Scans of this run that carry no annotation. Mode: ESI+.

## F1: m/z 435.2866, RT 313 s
     Ion m/z       Height
     121.036          129
     279.229           98
     295.230           95
     389.345          109
     417.271          271
     418.280          136
     433.226          153
     433.262          114
     433.326           92
     435.286         1000

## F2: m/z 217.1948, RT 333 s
     Ion m/z       Height
      95.085          166
     104.997          102
     105.062          124
     108.080          116
     109.097          116
     135.112          118
     147.114          111
     176.125          103
     215.006          103
     217.191         1000

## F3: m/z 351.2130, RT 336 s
     Ion m/z       Height
     122.985          120
     139.112          115
     213.141          112
     225.115           90
     233.079         1000
     263.232           92
     277.217           79
     333.205           81
     349.189          195
     351.212          875

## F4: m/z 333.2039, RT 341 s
     Ion m/z       Height
     105.036           18
     149.024           17
     149.060          219
     151.101           21
     230.199           12
     279.226           31
     297.242           11
     298.256           15
     331.194           32
     333.202         1000

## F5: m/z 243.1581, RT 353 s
     Ion m/z       Height
      91.052          119
     124.123          164
     125.095          184
     181.125          114
     183.130          154
     183.173          362
     187.136          211
     191.179          119
     226.191          127
     243.158         1000

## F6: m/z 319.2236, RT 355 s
     Ion m/z       Height
      97.070           36
      97.097           28
     115.057           30
     149.059           38
     201.149           29
     217.149           35
     301.182           42
     301.213           79
     302.203           27
     319.221         1000

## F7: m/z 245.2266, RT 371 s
     Ion m/z       Height
      93.072          141
     107.075           84
     119.079           62
     124.090           58
     134.103           58
     147.118           94
     161.133          124
     203.040           64
     210.126           62
     245.223         1000

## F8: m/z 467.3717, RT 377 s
     Ion m/z       Height
     277.219          418
     279.234          764
     281.250          269
     431.359          304
     447.344          328
     449.331         1000
     450.326          301
     451.358          346
     465.340          680
     467.371          440

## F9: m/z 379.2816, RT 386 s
     Ion m/z       Height
     150.088           35
     195.064           33
     359.304           56
     361.265           34
     363.282           37
     377.208           35
     377.257           67
     377.292           54
     377.322           39
     379.279         1000

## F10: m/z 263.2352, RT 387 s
     Ion m/z       Height
      97.103          355
     113.096          351
     123.122          478
     125.115          360
     127.117          316
     135.121          329
     163.145          368
     245.223          890
     247.242         1000
     261.097          447

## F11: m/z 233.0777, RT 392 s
     Ion m/z       Height
     121.103           28
     135.118           63
     214.150           78
     215.185           35
     233.075         1000

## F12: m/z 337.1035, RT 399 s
     Ion m/z       Height
      97.082           17
     183.148           17
     212.196           19
     266.249           17
     293.196           19
     319.229           18
     319.278           44
     335.232           26
     335.310           24
     337.104         1000

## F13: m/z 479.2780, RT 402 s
     Ion m/z       Height
     137.001          261
     219.005          952
     237.016          239
     293.079          131
     349.137          267
     405.201          163
     423.209          216
     465.377          271
     477.316          156
     479.273         1000

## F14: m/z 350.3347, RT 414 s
     Ion m/z       Height
      88.108          118
     151.093          458
     156.137          137
     170.153          102
     252.274          121
     303.229          435
     333.299         1000
     334.302          239
     348.226          134
     348.265          365

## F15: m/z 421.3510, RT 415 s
     Ion m/z       Height
      89.062          266
     133.088          580
     162.971          296
     180.986          670
     237.060          344
     239.146          679
     261.222          300
     403.330          363
     419.264          416
     421.345         1000

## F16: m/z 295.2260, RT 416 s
     Ion m/z       Height
      95.084          217
     173.134          173
     179.143          170
     183.138          265
     249.222          203
     277.180          212
     277.214         1000
     279.234          483
     293.212          378
     295.222          866

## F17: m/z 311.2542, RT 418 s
     Ion m/z       Height
      93.069           78
     179.132          116
     191.178           96
     229.191           80
     247.228           77
     277.215          290
     293.207          246
     294.283          123
     309.198           74
     311.254         1000

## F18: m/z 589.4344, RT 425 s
     Ion m/z       Height
     177.129          210
     256.263          721
     259.208          248
     277.212         1000
     295.194          256
     295.228          643
     296.235          244
     311.195          187
     337.085          205
     587.374          225

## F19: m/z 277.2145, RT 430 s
     Ion m/z       Height
      93.072         1000
     107.086          959
     135.120          536
     145.102          680
     161.098          742
     166.137          536
     186.137          701
     199.143          588
     232.202          567
     233.131          546

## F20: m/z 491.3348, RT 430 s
     Ion m/z       Height
      95.083           74
     133.081           69
     196.132           64
     211.093          838
     212.091           71
     275.240           74
     488.350           86
     489.276           69
     489.315          117
     491.333         1000

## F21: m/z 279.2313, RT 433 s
     Ion m/z       Height
      95.085          201
      97.097          294
     121.092          273
     125.097          206
     161.134          251
     165.132          333
     171.146          232
     265.256          230
     277.209          297
     279.229         1000

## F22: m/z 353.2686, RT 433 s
     Ion m/z       Height
     109.101          718
     116.075          974
     125.091          744
     135.112          718
     179.146         1000
     235.205          795
     333.285          795
     335.158          859
     336.322          949
     351.211          756

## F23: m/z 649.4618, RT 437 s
     Ion m/z       Height
     195.100          294
     221.117          512
     251.124          647
     281.136          182
     319.223          204
     321.239          317
     337.104         1000
     351.214          349
     647.425          312
     649.458          625

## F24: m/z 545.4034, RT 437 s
     Ion m/z       Height
     213.111           45
     215.174           43
     229.144           54
     261.123           42
     333.241           70
     337.105           99
     339.288           51
     525.385           40
     543.265           40
     545.399         1000

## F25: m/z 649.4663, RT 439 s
     Ion m/z       Height
     195.096          475
     207.096          548
     221.112          808
     251.126         1000
     281.135          329
     321.238          303
     337.102          881
     351.216          732
     647.438          446
     649.461          830

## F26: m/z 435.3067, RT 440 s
     Ion m/z       Height
      81.072           93
     133.091           96
     239.148          165
     279.232           96
     319.231          118
     319.262           88
     320.223          102
     433.261          151
     433.298          118
     435.309         1000

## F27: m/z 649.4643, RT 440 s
     Ion m/z       Height
     195.098          440
     207.097          466
     221.115          341
     251.126         1000
     319.226          248
     321.234          353
     337.103          644
     351.213          479
     647.450          435
     649.462          620

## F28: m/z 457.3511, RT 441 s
     Ion m/z       Height
     109.101           60
     168.142           68
     173.111           75
     202.133           60
     213.150           59
     279.228           57
     284.178           65
     437.320           51
     455.339          110
     457.347         1000

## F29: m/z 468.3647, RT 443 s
     Ion m/z       Height
     154.121         1000
     173.120          232
     188.130          730
     189.116          402
     215.131          247
     277.218          475
     279.233          222
     295.223          651
     297.235          315
     453.320          217

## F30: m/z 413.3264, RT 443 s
     Ion m/z       Height
     148.062          692
     163.147          496
     265.247         1000
     282.157          518
     287.265          468
     292.263          552
     302.177          454
     397.361          475
     411.269          678
     411.387          629

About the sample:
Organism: Homo sapiens
Instrument: maXis
Run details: material: skin swab; extract: 80% methanol; treatment: decomposition of donor body outdoors; method: reverse phase C18, positive ESI, maXis II; clinical group: deceased
Data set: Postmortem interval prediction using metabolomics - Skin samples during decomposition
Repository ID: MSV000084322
